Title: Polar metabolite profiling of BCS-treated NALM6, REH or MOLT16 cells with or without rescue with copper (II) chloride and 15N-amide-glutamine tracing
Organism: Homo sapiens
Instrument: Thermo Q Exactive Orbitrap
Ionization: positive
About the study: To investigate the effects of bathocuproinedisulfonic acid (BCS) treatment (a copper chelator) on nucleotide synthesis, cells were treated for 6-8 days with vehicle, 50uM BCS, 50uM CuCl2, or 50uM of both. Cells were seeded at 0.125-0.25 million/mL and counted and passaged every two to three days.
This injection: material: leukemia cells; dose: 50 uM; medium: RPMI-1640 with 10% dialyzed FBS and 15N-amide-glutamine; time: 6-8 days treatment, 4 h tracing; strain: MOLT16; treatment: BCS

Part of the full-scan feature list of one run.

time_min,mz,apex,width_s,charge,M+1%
7.54,130.068,1.6e6,15,-,-
7.54,123.044,1.4e6,13,-,-
7.54,127.076,9.1e5,15,-,-
7.56,308.133,9.2e5,19,-,-
7.61,189.087,1.5e6,16,1,9
7.61,292.102,8.9e5,32,1,12
7.63,124.087,1.4e8,26,1,7
7.63,98.071,4.3e7,6,1,5
7.63,99.079,2.3e6,6,-,-
7.63,100.063,1.9e6,6,-,-
7.71,225.072,8.3e5,37,-,-
7.73,124.087,1.2e8,7,-,-
7.73,116.071,7.9e6,7,-,-
7.73,162.113,4.4e6,16,1,8
7.73,208.045,2.4e6,40,-,-
7.76,103.087,4.0e6,21,-,-
7.81,190.035,1.6e6,49,-,-
7.81,278.086,1.2e6,21,1,17
7.81,307.065,1.2e6,24,1,13
7.83,230.027,5.3e6,34,-,-
7.88,98.071,5.6e7,12,1,5
7.88,100.063,3.7e6,6,-,-
7.88,128.118,3.5e6,28,-,-
7.88,83.060,2.0e6,112,-,-
7.88,85.040,1.9e6,10,-,-
7.88,111.067,8.5e5,13,-,-
7.90,81.045,3.1e6,15,-,-
7.90,139.074,1.5e6,15,1,8
7.90,123.079,1.3e6,15,-,-
7.95,116.071,2.8e6,16,-,-
7.98,171.149,2.8e6,222,-,-
7.98,166.053,2.2e6,6,-,-
8.00,85.076,1.7e7,12,1,4
8.00,126.103,6.6e6,34,-,-
8.00,103.087,5.1e6,24,-,-
8.00,153.114,4.4e6,76,-,-
8.00,128.118,3.6e6,4,-,-
8.00,111.092,2.7e6,44,-,-
8.03,250.104,8.9e5,10,-,-
8.10,166.053,5.7e6,12,1,6
8.13,172.067,8.8e5,13,-,-
8.17,203.067,3.5e7,12,1,8
8.17,185.056,1.4e7,13,1,7
8.17,167.045,6.6e6,13,1,8
8.17,137.035,6.1e6,13,1,6
8.17,225.048,1.6e6,10,-,-
8.17,125.082,8.6e5,77,-,-
8.20,155.045,1.7e6,13,-,-
8.25,178.071,4.8e6,12,1,9
8.25,111.092,3.2e6,15,1,9
8.25,247.057,1.0e6,10,-,-
8.27,112.087,4.1e6,41,1,5
8.27,323.011,3.3e6,12,1,7
8.27,319.004,3.3e6,12,1,12
8.27,205.068,2.6e6,15,1,6
8.30,192.051,8.7e6,23,1,7
8.32,124.082,1.6e6,12,-,-
8.35,217.082,1.1e6,10,-,-
8.37,138.103,1.9e6,71,-,-
8.37,165.114,1.6e6,90,-,-
8.37,142.098,1.4e6,37,-,-
8.37,167.129,1.4e6,28,1,9
8.37,192.125,1.3e6,26,1,10
8.37,136.087,1.2e6,79,-,-
8.37,155.129,1.1e6,25,-,-
8.37,150.103,9.3e5,55,-,-
8.37,194.140,9.1e5,26,-,-
8.37,152.118,8.9e5,32,-,-
8.37,139.098,8.8e5,106,-,-
8.37,154.098,8.3e5,60,-,-
8.39,103.087,6.5e6,18,1,4
8.39,74.097,1.2e6,13,-,-
8.44,85.076,2.0e7,6,1,5
8.44,87.092,8.3e6,6,1,3
8.44,128.118,6.8e6,6,1,6
8.44,202.035,5.1e6,10,1,7
8.44,100.063,4.0e6,6,-,-
8.44,101.071,3.7e6,13,1,4
8.44,125.084,2.6e6,84,-,-
8.44,119.082,1.8e6,19,-,-
8.44,124.082,1.7e6,25,-,-
8.44,99.055,1.7e6,46,-,-
8.44,178.109,1.7e6,83,-,-
8.44,124.091,1.5e6,21,-,-
8.44,130.098,1.4e6,28,-,-
8.44,155.093,1.1e6,103,-,-
8.44,113.107,9.5e5,12,-,-
8.44,99.092,9.0e5,12,-,-
8.44,99.068,8.3e5,6,-,-
8.47,89.071,9.2e5,35,-,-
8.49,179.093,2.6e6,90,-,-
8.49,148.061,1.1e6,28,-,-
8.52,140.082,4.3e6,16,-,-
8.52,232.042,1.6e6,13,-,-
8.52,174.040,1.5e6,16,-,-
8.54,132.066,1.9e6,4,-,-
8.54,149.082,1.8e6,40,-,-
8.54,85.040,1.6e6,9,-,-
8.54,111.067,9.9e5,15,-,-
8.54,147.029,9.3e5,12,-,-
8.59,128.118,2.8e6,30,-,-
8.59,715.060,1.4e6,10,-,-
8.59,219.097,1.0e6,16,-,-
8.59,194.066,8.3e5,16,-,-
8.61,212.095,3.8e6,19,1,8
8.61,99.079,3.7e6,10,1,6
8.61,713.063,1.6e6,10,-,-
8.61,711.066,1.3e6,10,-,-
8.64,98.071,6.6e7,13,1,5
8.64,100.063,3.4e6,9,-,-
8.64,81.045,3.3e6,13,-,-
8.64,137.082,2.3e6,127,-,-
8.64,124.092,1.7e6,55,-,-
8.64,139.074,1.6e6,13,-,-
8.64,123.079,1.3e6,13,-,-
8.66,140.082,4.6e6,52,-,-
8.66,163.098,3.9e6,60,1,9
8.69,125.076,1.8e6,9,-,-
8.71,132.066,4.9e7,13,1,7
8.71,120.066,1.2e7,7,1,4
8.71,74.097,3.2e6,5,-,-
8.71,102.055,2.1e6,7,-,-
8.71,233.076,1.7e6,16,1,7
8.71,74.060,1.1e6,12,-,-
8.71,166.109,8.7e5,81,-,-
8.74,124.087,2.4e8,85,1,7
8.74,86.060,1.7e6,12,-,-
8.79,118.086,2.5e6,13,1,6
8.81,258.109,2.1e8,10,1,9
8.81,441.162,1.3e7,7,1,21
8.81,132.077,4.8e6,12,1,7
8.81,280.091,3.0e6,10,1,9
8.81,184.074,1.6e6,6,-,-
8.81,336.087,1.2e6,15,-,-
8.84,103.087,5.1e6,22,-,-
8.89,124.083,1.6e6,18,-,-
8.89,130.063,1.2e6,12,-,-
8.91,94.062,1.3e6,12,-,-
8.94,119.082,8.9e5,24,-,-
9.01,124.082,1.7e6,28,-,-
9.03,84.044,1.1e6,6,-,-
9.11,98.071,5.2e7,22,-,-
9.11,664.115,6.6e6,7,1,25
9.11,100.063,2.8e6,24,1,4
9.13,132.066,2.4e6,19,-,-
9.13,146.093,8.8e5,12,-,-
9.16,111.092,2.9e6,6,-,-
9.16,128.118,2.4e6,7,-,-
9.16,170.055,1.4e6,10,-,-
9.16,130.098,1.1e6,9,-,-
9.16,123.055,8.9e5,18,-,-
9.18,101.071,1.9e6,7,-,-
9.18,85.076,1.8e6,6,-,-
9.18,74.096,1.7e6,7,-,-
9.18,102.055,1.4e6,7,-,-
9.18,120.066,1.3e6,7,-,-
9.21,148.074,4.0e8,7,1,6
9.21,84.044,1.8e7,12,1,5
9.21,147.077,9.8e6,7,-,-
9.21,102.068,7.4e6,4,-,-
9.21,149.071,1.5e6,13,-,-
9.21,126.022,1.4e6,13,-,-
9.21,174.089,8.6e5,13,-,-
9.23,130.050,4.0e8,7,1,5
9.23,131.047,1.0e8,7,1,6
9.23,171.077,9.0e6,16,1,7
9.23,133.061,3.1e6,4,-,-
9.26,100.063,3.2e6,6,-,-
9.26,99.075,2.7e6,6,-,-
9.26,153.077,2.1e6,7,-,-
9.26,196.120,1.9e6,84,-,-
9.26,149.082,1.8e6,6,-,-
9.26,167.093,1.3e6,99,-,-
9.26,233.076,1.1e6,16,-,-
9.30,148.074,2.2e8,6,-,-
9.30,87.092,2.1e6,7,-,-
9.30,261.107,1.4e6,19,-,-
9.33,133.061,4.5e7,6,1,4
9.33,333.085,1.4e7,19,1,12
9.33,177.040,1.1e7,21,1,7
9.33,361.056,8.8e6,12,1,13
9.33,383.037,5.5e6,19,1,14
9.33,378.082,3.1e6,12,1,13
9.33,87.055,2.9e6,7,-,-
9.33,192.051,2.4e6,12,1,6
9.33,141.018,2.2e6,19,-,-
9.33,174.040,2.2e6,18,-,-
9.33,360.059,2.2e6,12,-,-
9.33,116.034,1.9e6,6,-,-
9.33,194.066,1.8e6,16,-,-
9.33,336.089,1.5e6,19,1,11
9.33,129.018,1.4e6,19,-,-
9.33,382.041,1.4e6,18,-,-
9.33,473.119,1.1e6,10,1,21
9.33,394.077,9.6e5,19,-,-
9.33,365.104,8.4e5,10,-,-
9.35,218.066,1.6e6,25,1,9
9.35,493.110,1.6e6,6,1,24
9.35,149.082,1.1e6,12,1,6
9.38,98.071,6.0e7,12,-,-
9.38,85.076,6.5e6,6,-,-
9.38,99.079,3.7e6,9,-,-
9.38,81.045,2.9e6,6,1,5
9.38,124.083,1.6e6,25,-,-
9.40,284.069,2.9e6,19,1,13
9.43,263.086,7.8e6,12,1,8
9.43,206.066,1.5e6,10,-,-
9.43,199.022,1.5e6,7,-,-
9.43,232.042,1.3e6,18,-,-
9.43,245.076,9.4e5,12,-,-
9.50,104.107,1.5e7,6,1,6
9.50,84.044,9.1e6,4,-,-
9.50,224.076,4.7e6,6,1,7
9.50,106.050,4.6e6,18,-,-
9.50,104.071,2.1e6,6,-,-
9.50,74.096,1.8e6,12,-,-
9.50,120.066,1.4e6,6,-,-
9.50,191.067,1.0e6,10,-,-
9.50,102.068,9.9e5,6,-,-
9.50,294.081,9.5e5,10,1,12
9.55,87.092,2.2e6,12,-,-
9.60,148.061,1.8e8,15,1,6
9.60,84.044,1.2e7,7,1,5
9.60,102.055,9.5e6,16,1,4
9.60,154.074,3.9e6,13,-,-
9.60,136.064,1.3e6,12,-,-
9.60,508.110,1.2e6,9,1,18
9.60,355.067,8.9e5,18,-,-
9.62,98.071,2.9e7,4,-,-
9.62,103.087,2.1e6,12,-,-
9.62,76.039,1.0e6,16,-,-
9.65,125.090,1.4e7,32,1,3
9.70,184.074,1.2e8,12,1,6
9.70,162.076,2.0e7,12,1,6
9.70,180.087,7.2e6,6,1,5
9.70,399.143,6.2e6,6,1,14
9.70,131.053,5.5e6,12,-,-
9.70,165.088,3.3e6,18,-,-
9.70,156.077,2.8e6,88,-,-
9.70,262.050,2.7e6,12,-,-
9.70,216.063,2.3e6,10,1,5
9.70,144.066,2.3e6,13,1,7
9.70,206.055,2.0e6,7,1,5
9.70,367.137,1.4e6,7,-,-
9.70,125.000,8.8e5,10,-,-
9.72,140.082,3.8e6,22,-,-
9.72,139.074,1.5e6,12,-,-
9.74,85.076,4.7e6,6,-,-
9.74,99.079,3.7e6,22,-,-
9.74,99.075,2.4e6,22,-,-
9.79,263.086,2.0e6,9,1,11
9.79,118.086,1.5e6,6,-,-
9.79,688.130,8.4e5,9,1,36
9.82,134.045,5.8e6,7,-,-
9.82,88.039,8.3e5,7,-,-
9.87,98.071,5.5e7,7,-,-
9.87,124.083,1.2e6,7,-,-
9.89,85.076,6.5e6,6,-,-
9.89,87.092,4.4e6,7,1,4
9.89,104.107,2.4e6,12,-,-
9.89,101.071,2.3e6,6,-,-
9.89,128.118,2.1e6,7,-,-
9.89,124.082,1.5e6,7,-,-
9.89,130.098,1.2e6,6,-,-
9.89,119.082,8.4e5,6,-,-
9.92,134.045,5.0e6,4,1,4
9.92,74.096,2.5e6,6,-,-
9.92,139.055,1.3e6,6,-,-
9.97,505.070,4.8e7,9,1,21
9.97,508.073,6.4e6,9,1,15
9.97,131.047,3.0e6,7,-,-
9.97,527.052,2.0e6,10,1,26
9.97,419.081,1.3e6,10,1,19
9.97,306.074,8.7e5,9,1,13
9.99,130.050,2.4e7,12,-,-
9.99,173.021,8.0e6,10,1,4
9.99,293.097,3.5e6,9,1,10
9.99,489.114,2.8e6,13,-,-
9.99,118.086,2.3e6,10,-,-
9.99,120.066,2.2e6,7,-,-
9.99,84.044,2.0e6,6,-,-
9.99,195.003,1.6e6,12,-,-
9.99,321.091,1.3e6,10,-,-
9.99,477.080,1.1e6,10,1,22
9.99,158.154,9.9e5,10,-,-
9.99,490.112,8.4e5,9,1,18
9.99,459.073,8.3e5,10,1,17
10.02,148.073,1.3e7,12,1,6
10.02,180.087,3.9e6,12,-,-
10.04,131.047,2.7e6,4,-,-
10.04,250.091,1.5e6,18,1,12
10.06,125.090,1.3e7,9,-,-
10.06,85.076,4.6e6,6,-,-
10.06,87.092,2.2e6,7,-,-
10.06,81.045,2.1e6,4,-,-
10.06,124.082,1.4e6,10,-,-
10.09,140.082,3.3e6,6,-,-
10.09,163.098,2.3e6,6,-,-
10.09,153.077,1.2e6,7,-,-
10.11,120.066,4.1e6,7,-,-
10.14,74.096,3.2e6,4,-,-
10.14,180.087,2.7e6,9,-,-
10.14,84.044,2.1e6,10,1,5
10.14,166.063,1.6e6,7,-,-
10.14,302.086,9.8e5,15,-,-
10.14,88.076,8.8e5,19,-,-
10.19,166.071,2.8e8,9,1,6
10.19,148.061,3.3e7,10,1,6
10.19,120.066,5.7e6,6,1,4
10.19,608.089,5.6e6,7,1,32
10.19,212.095,3.7e6,9,-,-
10.19,224.076,3.2e6,9,-,-
10.19,204.086,2.9e6,7,1,5
10.19,428.035,2.8e6,13,-,-
10.19,102.055,2.4e6,9,-,-
10.19,230.065,1.5e6,7,1,10
10.19,630.067,1.4e6,6,1,29
10.19,138.055,1.4e6,7,-,-
10.19,167.068,1.2e6,9,-,-
10.19,278.086,8.4e5,9,-,-
10.21,186.076,1.2e6,9,-,-
10.26,124.087,1.5e8,6,1,7
10.26,99.079,3.6e6,9,-,-
10.26,81.045,1.7e6,9,-,-
10.26,153.077,1.1e6,13,-,-
10.28,98.071,3.1e7,6,-,-
10.28,140.082,2.4e6,6,-,-
10.31,85.076,1.4e6,6,-,-
10.33,184.074,3.9e7,12,1,5
10.33,192.051,2.8e7,10,1,7
10.33,130.050,2.0e7,12,1,5
10.33,233.026,1.6e7,10,1,7
10.33,402.086,7.7e6,9,1,15
10.33,174.040,7.5e6,10,1,6
10.33,162.076,5.5e6,12,1,6
10.33,224.076,3.4e6,12,1,7
10.33,407.041,2.9e6,10,1,17
10.33,428.082,2.7e6,7,1,10
10.33,446.093,2.3e6,6,1,15
10.33,157.013,2.1e6,6,-,-
10.33,278.086,1.6e6,12,-,-
10.33,156.029,1.5e6,10,-,-
10.33,231.097,1.4e6,12,-,-
10.33,190.035,1.3e6,12,-,-
10.33,146.045,1.3e6,12,-,-
10.33,128.034,1.2e6,10,-,-
10.33,175.024,1.1e6,10,-,-
10.33,132.029,1.1e6,10,-,-
10.33,276.070,1.1e6,13,-,-
10.33,215.016,1.1e6,7,-,-
10.33,226.180,1.1e6,516,-,-
10.33,385.060,1.0e6,9,-,-
10.33,131.034,9.9e5,18,-,-
10.33,294.081,9.4e5,12,-,-
10.33,206.066,9.2e5,12,-,-
10.33,433.038,9.1e5,9,-,-
10.33,410.072,9.1e5,6,-,-
10.33,144.066,8.9e5,12,-,-
10.33,350.070,8.7e5,27,1,13
10.33,451.049,8.7e5,12,-,-
10.36,148.061,3.4e7,12,1,6
10.36,210.061,3.3e7,12,1,7
10.36,191.067,5.5e6,12,1,6
10.36,120.066,4.4e6,10,-,-
10.36,228.071,4.1e6,10,-,-
10.36,180.087,2.2e6,10,-,-
10.36,102.055,2.2e6,27,-,-
10.36,84.044,1.9e6,12,-,-
10.36,134.045,1.1e6,12,-,-
10.36,171.113,8.6e5,99,-,-
10.36,106.050,8.6e5,10,-,-
10.38,148.073,8.8e6,10,-,-
10.38,142.026,4.2e6,7,1,3
10.38,74.096,3.6e6,7,-,-
10.38,133.061,1.3e6,10,-,-
10.41,384.076,1.9e6,12,1,11
10.41,322.075,1.5e6,16,-,-
10.41,365.081,1.3e6,12,-,-
10.41,258.109,1.2e6,12,-,-
10.41,366.064,1.1e6,13,1,17
10.41,251.087,1.1e6,12,-,-
10.43,204.050,8.7e6,13,1,8
10.43,226.056,2.7e6,13,-,-
10.43,208.045,2.4e6,13,1,7
10.43,164.056,1.3e6,10,-,-
10.43,213.048,1.3e6,10,-,-
10.43,168.029,1.2e6,15,-,-
10.43,291.081,1.0e6,15,-,-
10.48,124.087,1.4e8,6,-,-
10.48,140.082,1.8e6,13,-,-
10.48,81.045,1.6e6,9,-,-
10.48,163.098,1.2e6,15,-,-
10.50,101.071,8.4e5,9,-,-
10.55,231.011,1.2e7,18,1,7
10.58,263.123,3.4e6,13,1,10
10.58,314.107,1.7e6,12,1,12
10.58,337.086,1.1e6,18,1,12
10.65,165.088,6.7e6,9,-,-
10.65,365.081,1.7e6,6,-,-
10.65,296.096,1.7e6,25,-,-
